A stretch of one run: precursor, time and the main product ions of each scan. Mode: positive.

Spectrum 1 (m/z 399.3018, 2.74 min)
(175.1084 0.01)  (219.1442 0.01)  (268.8132 0.01)  (296.2918 0.01)  (341.0451 0.02)
(383.3315 0.02)  (383.3662 0.01)  (384.2268 0.01)  (399.3064 1.00)

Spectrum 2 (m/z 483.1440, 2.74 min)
(95.0530 0.01)  (123.0408 0.03)  (139.0773 0.01)  (152.1028 0.01)  (158.1921 0.01)
(180.1411 0.02)  (238.8619 0.02)  (297.0764 0.01)  (355.0632 0.01)  (382.8178 0.01)
(437.3779 0.01)  (483.1503 1.00)

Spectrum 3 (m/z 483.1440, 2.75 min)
(57.0698 1.00)  (58.0628 0.32)  (81.0354 0.85)  (121.0452 0.29)  (132.1016 0.29)
(180.0800 0.25)  (224.1162 0.35)  (228.2305 0.54)  (266.9926 0.28)  (283.2594 0.30)
(301.1384 0.32)  (337.1219 0.33)  (356.1912 0.26)  (483.1454 0.42)

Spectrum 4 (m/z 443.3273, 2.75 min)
(73.0485 0.08)  (147.0655 0.13)  (148.0629 0.05)  (177.1099 0.04)  (223.0646 0.07)
(258.1459 0.06)  (325.9919 0.06)  (341.0188 0.86)  (342.0145 0.19)  (343.0151 0.10)
(429.0880 1.00)  (430.0885 0.36)  (431.0807 0.18)  (443.3295 0.95)

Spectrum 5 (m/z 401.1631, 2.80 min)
(97.0971 0.05)  (172.1103 0.01)  (184.1051 0.02)  (230.0536 0.01)  (267.8604 0.01)
(286.1821 0.01)  (289.1724 0.05)  (310.3051 0.01)  (345.0082 0.02)  (399.0406 0.01)
(401.1691 1.00)

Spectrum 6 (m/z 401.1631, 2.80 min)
(81.0319 0.15)  (95.0832 0.39)  (110.0284 0.48)  (115.0356 0.15)  (139.1108 0.40)
(150.0764 0.20)  (157.1195 0.33)  (197.0799 0.41)  (201.0459 0.34)  (218.1601 0.99)
(229.0537 1.00)  (270.1121 0.29)  (284.0691 0.14)  (289.1692 0.93)

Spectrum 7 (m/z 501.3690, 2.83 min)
(73.0464 1.00)  (81.0342 0.76)  (109.0991 0.32)  (119.0872 0.30)  (136.0709 0.24)
(173.0889 0.28)  (174.0854 0.50)  (183.0837 0.30)  (184.0696 0.27)  (196.0766 0.24)
(207.0869 0.41)  (240.0942 0.29)  (265.1738 0.25)  (281.0621 0.27)

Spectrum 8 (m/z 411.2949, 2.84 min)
(81.0331 0.05)  (199.1477 0.01)  (241.1829 0.01)  (326.1700 0.01)  (327.0722 0.01)
(331.2662 0.01)  (338.7881 0.01)  (397.1432 0.01)  (411.3002 1.00)

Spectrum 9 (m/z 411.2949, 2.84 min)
(53.0370 0.02)  (60.0426 0.03)  (81.0335 0.71)  (82.0348 0.02)  (177.1231 0.01)
(190.1159 0.02)  (230.0949 0.02)  (244.0961 0.01)  (326.9672 0.02)  (327.0681 0.01)
(329.2575 0.02)  (331.2765 0.02)  (333.2930 0.02)  (411.2997 1.00)

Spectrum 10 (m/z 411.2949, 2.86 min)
(81.0333 1.00)  (82.0983 0.29)  (223.0626 0.07)  (297.1707 0.25)  (317.2502 0.08)
(393.3145 0.09)

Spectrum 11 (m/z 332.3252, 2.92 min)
(58.0678 0.06)  (91.0533 0.41)  (92.0576 0.03)  (93.0646 0.01)  (109.1006 0.02)
(119.0869 0.03)  (153.1233 0.02)  (212.2435 0.02)  (240.1411 0.03)  (240.2660 0.30)
(241.2691 0.13)  (242.2841 0.01)  (321.0660 0.01)  (332.3295 1.00)

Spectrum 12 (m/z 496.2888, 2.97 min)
(87.0437 1.00)

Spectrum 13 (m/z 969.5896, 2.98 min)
(496.3000 0.22)  (862.5264 0.42)  (952.5528 0.15)  (962.7575 0.33)  (964.2420 0.28)
(969.5806 1.00)

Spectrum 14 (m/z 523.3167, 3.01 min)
(57.0346 0.33)  (73.0674 0.30)  (157.1228 0.13)  (157.1917 0.07)  (223.0859 0.04)
(232.1232 0.07)  (242.2848 0.13)  (256.1028 0.15)  (332.2513 0.13)  (356.3394 0.10)
(420.2846 0.07)  (505.3659 0.17)  (507.4220 1.00)  (508.4238 0.26)

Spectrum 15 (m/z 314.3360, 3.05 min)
(57.0721 0.34)  (62.0586 0.10)  (71.0888 0.26)  (123.0876 0.07)  (179.0596 0.06)
(298.0907 0.05)  (314.3382 1.00)

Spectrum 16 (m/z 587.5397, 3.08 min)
(583.9267 0.01)  (587.5474 1.00)

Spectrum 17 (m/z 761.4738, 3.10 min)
(698.6599 0.01)  (761.4836 1.00)

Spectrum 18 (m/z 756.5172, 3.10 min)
(95.0839 0.02)  (125.0940 0.01)  (161.1285 0.01)  (349.2389 0.02)  (429.2971 0.01)
(443.3166 0.01)  (461.3126 0.02)  (653.4371 0.02)  (671.4506 0.02)  (672.4476 0.01)
(689.4589 0.05)  (690.4540 0.03)  (707.4567 0.01)  (756.5257 1.00)

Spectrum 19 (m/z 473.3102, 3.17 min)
(129.0700 1.00)  (353.3234 0.33)  (361.1859 0.77)  (363.1972 0.25)  (417.2535 0.62)
(418.2683 0.34)  (419.2447 0.80)  (430.3338 0.53)  (456.4548 0.30)

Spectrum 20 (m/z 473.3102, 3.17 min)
(69.0325 0.70)  (81.0325 0.47)  (129.9907 0.42)  (151.1069 0.82)  (165.0495 1.00)
(206.0781 0.51)  (221.1439 0.60)  (236.1225 0.37)  (361.1998 0.60)  (362.2102 0.82)
(363.1751 0.81)  (417.2457 0.72)  (417.2727 0.59)  (418.2487 0.72)

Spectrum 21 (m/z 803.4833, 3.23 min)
(803.4941 1.00)

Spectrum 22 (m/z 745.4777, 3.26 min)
(208.0786 0.02)  (323.8969 0.02)  (346.8996 0.01)  (572.1554 0.02)  (609.2773 0.04)
(677.4563 0.02)  (739.8669 0.03)  (745.4848 1.00)

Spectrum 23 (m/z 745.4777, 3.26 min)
(89.0597 0.02)  (211.9872 0.02)  (361.2192 0.04)  (371.7214 0.01)  (494.3244 0.01)
(511.3346 0.03)  (531.3412 0.02)  (624.4108 0.02)  (727.4760 0.03)  (730.5009 0.02)
(742.4481 0.01)  (745.4845 1.00)

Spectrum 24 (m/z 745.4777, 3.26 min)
(58.0641 0.08)  (87.0992 0.06)  (153.0467 0.05)  (192.0978 0.08)  (195.1345 0.07)
(256.1713 0.04)  (321.0977 0.04)  (433.2665 0.05)  (499.1638 0.07)  (729.4446 0.11)
(729.5472 0.04)  (730.4536 0.06)  (731.4642 0.07)  (745.4865 1.00)

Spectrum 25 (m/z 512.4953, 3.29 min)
(57.0685 0.04)  (256.2547 0.04)  (256.2802 0.01)  (274.2648 0.01)  (283.2676 0.05)
(284.2604 0.02)  (494.5008 0.01)  (510.2095 0.01)  (512.5015 1.00)

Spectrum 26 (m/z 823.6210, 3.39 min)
(169.1935 0.01)  (237.1599 0.02)  (243.2805 0.01)  (347.2457 0.01)  (493.3733 0.01)
(554.8885 0.01)  (568.4472 0.01)  (574.4810 0.01)  (637.5580 0.04)  (637.6243 0.01)
(663.4343 0.01)  (676.8697 0.01)  (821.2184 0.01)  (823.6305 1.00)

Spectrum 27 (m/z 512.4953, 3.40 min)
(157.0978 0.02)  (185.1316 0.01)  (205.1060 0.01)  (219.2056 0.02)  (253.1863 0.02)
(256.2661 0.05)  (283.2654 0.02)  (311.2854 0.01)  (377.3250 0.06)  (378.3187 0.01)
(456.9318 0.01)  (470.0518 0.02)  (509.6008 0.01)  (512.5009 1.00)

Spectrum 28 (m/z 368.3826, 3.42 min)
(130.1581 0.07)  (149.0264 0.01)  (272.1284 0.03)  (312.3360 0.02)  (355.0643 0.08)
(356.0850 0.01)  (368.3860 1.00)

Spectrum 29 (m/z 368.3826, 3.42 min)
(73.0470 0.19)  (81.0300 0.13)  (113.1046 0.09)  (130.1570 0.27)  (200.1992 0.22)
(266.9936 0.15)  (268.0110 0.06)  (281.0442 0.11)  (282.0443 0.06)  (284.0525 0.06)
(312.3432 0.19)  (324.3236 1.00)  (325.3306 0.40)  (366.7439 0.06)

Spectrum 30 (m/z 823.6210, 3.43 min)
(237.1536 0.01)  (549.3682 0.01)  (555.3992 0.02)  (564.5038 0.02)  (638.4783 0.01)
(687.8792 0.01)  (690.8712 0.01)  (717.7526 0.01)  (818.3362 0.01)  (820.1972 0.01)
(823.6317 1.00)

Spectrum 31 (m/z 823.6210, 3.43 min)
(59.0483 0.01)  (76.0718 0.02)  (85.0983 0.01)  (231.2559 0.02)  (233.1752 0.01)
(315.2803 0.02)  (361.2160 0.02)  (538.4906 0.01)  (553.5193 0.02)  (733.1661 0.01)
(767.5668 0.01)  (791.5129 0.01)  (806.6554 0.01)  (823.6286 1.00)

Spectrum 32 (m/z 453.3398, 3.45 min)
(81.0342 1.00)  (154.0786 0.28)  (226.1146 0.67)  (424.3297 0.19)

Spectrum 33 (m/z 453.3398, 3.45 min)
(53.0364 0.08)  (81.0334 1.00)  (82.0371 0.08)  (125.0990 0.05)  (130.1556 0.05)
(139.1084 0.04)  (143.1105 0.07)  (158.0570 0.05)  (245.1622 0.07)  (317.3094 0.04)
(343.3689 0.05)  (372.3168 0.04)  (373.3229 0.06)  (436.3446 0.04)

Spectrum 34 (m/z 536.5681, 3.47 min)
(86.0950 0.01)  (168.1017 0.01)  (268.2566 0.01)  (281.0446 0.01)  (282.2764 0.01)
(282.3146 0.01)  (284.2913 0.01)  (302.0536 0.01)  (519.1274 0.01)  (520.1375 0.02)
(520.5085 0.01)  (522.1398 0.02)  (533.5584 0.01)  (536.5735 1.00)

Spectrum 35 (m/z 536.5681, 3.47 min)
(97.0964 0.02)  (256.2579 0.03)  (281.0486 0.03)  (281.2858 0.03)  (282.2773 0.02)
(282.3058 0.02)  (283.0439 0.01)  (284.2962 0.02)  (285.2947 0.01)  (298.3115 0.01)
(299.3002 0.03)  (326.9716 0.01)  (341.0065 0.03)  (536.5749 1.00)

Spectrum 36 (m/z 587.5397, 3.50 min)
(59.0588 0.04)  (193.1174 0.02)  (232.1219 0.02)  (262.1713 0.03)  (285.2532 0.02)
(311.1223 0.01)  (333.1348 0.02)  (531.3968 0.01)  (547.8145 0.02)  (572.0979 0.01)
(584.0188 0.01)  (584.6541 0.01)  (584.9718 0.01)  (587.5455 1.00)

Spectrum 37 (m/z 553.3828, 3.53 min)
(265.9569 0.72)  (313.1840 1.00)  (551.2513 0.23)

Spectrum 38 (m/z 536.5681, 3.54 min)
(57.0684 0.01)  (102.0898 0.02)  (111.1127 0.01)  (114.0887 0.01)  (268.2630 0.02)
(270.3074 0.01)  (282.0545 0.01)  (282.2749 0.01)  (282.3024 0.02)  (283.0444 0.01)
(284.2977 0.01)  (299.3092 0.02)  (320.2990 0.01)  (536.5747 1.00)

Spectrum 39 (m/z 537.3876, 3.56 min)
(256.2545 0.01)  (537.3928 1.00)

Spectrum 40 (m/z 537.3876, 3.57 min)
(255.1470 0.01)  (256.2605 0.01)  (283.2603 0.01)  (284.2970 0.01)  (299.2178 0.01)
(299.3168 0.01)  (442.1272 0.01)  (506.3529 0.01)  (537.3941 1.00)

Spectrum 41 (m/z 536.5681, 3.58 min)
(208.1264 0.01)  (256.2581 0.02)  (281.3007 0.01)  (299.3155 0.01)  (308.1377 0.01)
(327.1919 0.02)  (534.9225 0.01)  (536.5739 1.00)

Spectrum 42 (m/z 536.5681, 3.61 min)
(57.0669 0.04)  (108.0863 0.01)  (212.1589 0.02)  (256.2574 0.01)  (265.9575 0.02)
(281.2092 0.04)  (282.2702 0.01)  (284.2968 0.02)  (296.2901 0.02)  (299.3054 0.01)
(387.3351 0.02)  (389.3336 0.01)  (426.2669 0.02)  (536.5759 1.00)

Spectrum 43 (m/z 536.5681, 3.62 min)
(81.0326 0.03)  (83.0826 0.03)  (129.9889 0.02)  (149.1374 0.02)  (158.1594 0.03)
(197.9722 0.04)  (256.2694 0.05)  (260.2023 0.02)  (265.9571 0.03)  (281.2893 0.03)
(282.2791 0.07)  (283.2650 0.02)  (284.2950 0.03)  (536.5738 1.00)

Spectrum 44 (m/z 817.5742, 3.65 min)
(101.0813 0.02)  (141.1005 0.01)  (287.2269 0.02)  (387.2935 0.02)  (548.3560 0.02)
(589.5638 0.02)  (671.4769 0.01)  (672.4788 0.02)  (694.2806 0.04)  (717.5065 0.03)
(771.6030 0.01)  (812.6099 0.03)  (812.6407 0.02)  (817.5814 1.00)

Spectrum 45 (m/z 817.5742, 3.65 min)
(59.0503 0.03)  (105.0706 0.03)  (135.0863 0.04)  (234.1716 0.03)  (327.2720 0.03)
(495.8249 0.03)  (498.3460 0.02)  (516.4240 0.04)  (520.3679 0.03)  (548.6307 0.03)
(617.4322 0.03)  (672.5164 0.03)  (771.5747 0.04)  (817.5849 1.00)

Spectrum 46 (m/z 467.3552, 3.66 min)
(53.0406 0.02)  (57.0690 0.07)  (62.0604 0.03)  (81.0336 1.00)  (82.0359 0.11)
(85.0747 0.02)  (85.0989 0.03)  (95.0842 0.03)  (161.1036 0.02)  (197.1369 0.02)
(200.1061 0.02)  (205.1014 0.02)  (212.2367 0.06)  (230.2458 0.12)

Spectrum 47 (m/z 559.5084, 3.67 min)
(109.0970 0.02)  (222.1436 0.04)  (250.1841 0.02)  (285.2180 0.01)  (287.2138 0.01)
(308.2182 0.01)  (344.3030 0.01)  (398.2386 0.01)  (434.3751 0.02)  (470.2999 0.02)
(519.1141 0.02)  (542.4135 0.02)  (556.0859 0.01)  (559.5145 1.00)

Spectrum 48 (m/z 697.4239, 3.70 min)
(118.9326 0.40)  (219.1653 0.31)  (366.1579 1.00)  (371.3368 0.32)  (475.2960 0.36)
(563.9142 0.66)  (694.6999 0.43)  (695.6652 0.39)

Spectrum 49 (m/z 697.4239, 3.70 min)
(57.0338 0.01)  (73.0264 0.02)  (99.0791 0.01)  (118.0895 0.01)  (130.9888 0.01)
(207.0283 0.01)  (207.1001 0.03)  (297.0782 0.02)  (298.0789 0.01)  (343.1228 0.01)
(371.0950 0.01)  (509.2616 0.02)  (680.7618 0.01)  (697.4343 1.00)

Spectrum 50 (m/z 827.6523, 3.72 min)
(113.0643 0.03)  (168.1024 0.03)  (282.2771 0.05)  (400.7829 0.03)  (458.3347 0.02)
(528.1099 0.05)  (553.4031 0.02)  (555.3985 0.03)  (558.0223 0.02)  (608.9232 0.01)
(683.8868 0.02)  (822.5463 0.02)  (823.2123 0.01)  (827.6625 1.00)

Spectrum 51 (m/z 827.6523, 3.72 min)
(59.0452 0.04)  (87.0405 0.06)  (99.0801 0.05)  (166.1168 0.03)  (215.0949 0.02)
(282.1487 0.02)  (395.2448 0.04)  (505.3404 0.05)  (511.3575 0.04)  (575.4431 0.02)
(639.0784 0.06)  (723.6292 0.02)  (824.8983 0.03)  (827.6622 1.00)

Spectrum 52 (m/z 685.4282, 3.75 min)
(685.4380 1.00)

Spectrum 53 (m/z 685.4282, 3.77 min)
(476.7603 0.01)  (685.4373 1.00)

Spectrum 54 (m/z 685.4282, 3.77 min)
(685.4377 1.00)

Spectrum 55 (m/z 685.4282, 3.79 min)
(685.4393 1.00)  (685.6554 0.01)

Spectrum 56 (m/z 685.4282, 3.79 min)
(685.4364 1.00)

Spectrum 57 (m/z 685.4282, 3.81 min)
(685.3351 0.01)  (685.4380 1.00)  (685.5701 0.02)  (685.8682 0.01)

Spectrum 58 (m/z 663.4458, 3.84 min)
(57.0698 0.09)  (203.9653 0.02)  (327.0736 0.06)  (383.1414 0.19)  (384.1451 0.03)
(439.2051 0.55)  (440.2019 0.15)  (441.2156 0.02)  (495.2667 1.00)  (496.2688 0.45)
(497.2726 0.02)  (551.3296 0.15)  (552.3286 0.09)  (553.3296 0.03)

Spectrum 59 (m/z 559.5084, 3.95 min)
(119.0837 1.00)

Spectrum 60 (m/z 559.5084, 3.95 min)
(81.0337 0.50)  (127.1456 1.00)  (184.0183 0.63)  (196.1183 0.59)  (534.2467 0.62)

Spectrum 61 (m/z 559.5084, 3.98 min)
(74.0221 0.14)  (81.0298 0.10)  (140.0686 0.06)  (186.1109 0.02)  (281.2954 0.03)
(387.2758 0.02)  (418.3329 0.04)  (559.5135 1.00)

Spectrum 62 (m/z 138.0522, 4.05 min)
(55.9330 0.03)  (72.9374 0.03)  (81.9373 0.41)  (82.9359 0.03)  (85.0749 0.04)
(95.9777 0.03)  (96.0776 0.21)  (97.0797 0.02)  (106.0170 0.04)  (109.9429 0.05)
(111.8722 0.02)  (111.8954 0.05)  (136.0385 0.04)  (138.0544 1.00)

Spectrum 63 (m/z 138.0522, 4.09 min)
(55.9335 0.23)  (65.0380 0.04)  (70.0670 0.04)  (72.9381 0.12)  (78.0322 0.09)
(81.9373 1.00)  (83.9344 0.03)  (92.0491 0.31)  (93.0522 0.04)  (94.0654 0.21)
(95.0660 0.03)  (96.9197 0.05)  (109.9442 0.06)  (138.0542 0.36)

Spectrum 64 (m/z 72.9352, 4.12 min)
(55.0146 0.06)  (55.9349 1.00)  (56.9432 0.28)  (57.9416 0.11)  (72.9360 0.10)

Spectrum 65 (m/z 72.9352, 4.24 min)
(53.9417 0.63)  (55.9330 0.42)  (56.9426 0.55)  (72.9389 1.00)

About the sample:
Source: Antarctic bacteria
Instrument: Agilent QTOF
Preparation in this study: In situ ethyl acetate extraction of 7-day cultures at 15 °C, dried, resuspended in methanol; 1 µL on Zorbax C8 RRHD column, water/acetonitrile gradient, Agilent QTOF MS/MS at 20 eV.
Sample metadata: treatment: sodium nitroprusside (SNP)
Study: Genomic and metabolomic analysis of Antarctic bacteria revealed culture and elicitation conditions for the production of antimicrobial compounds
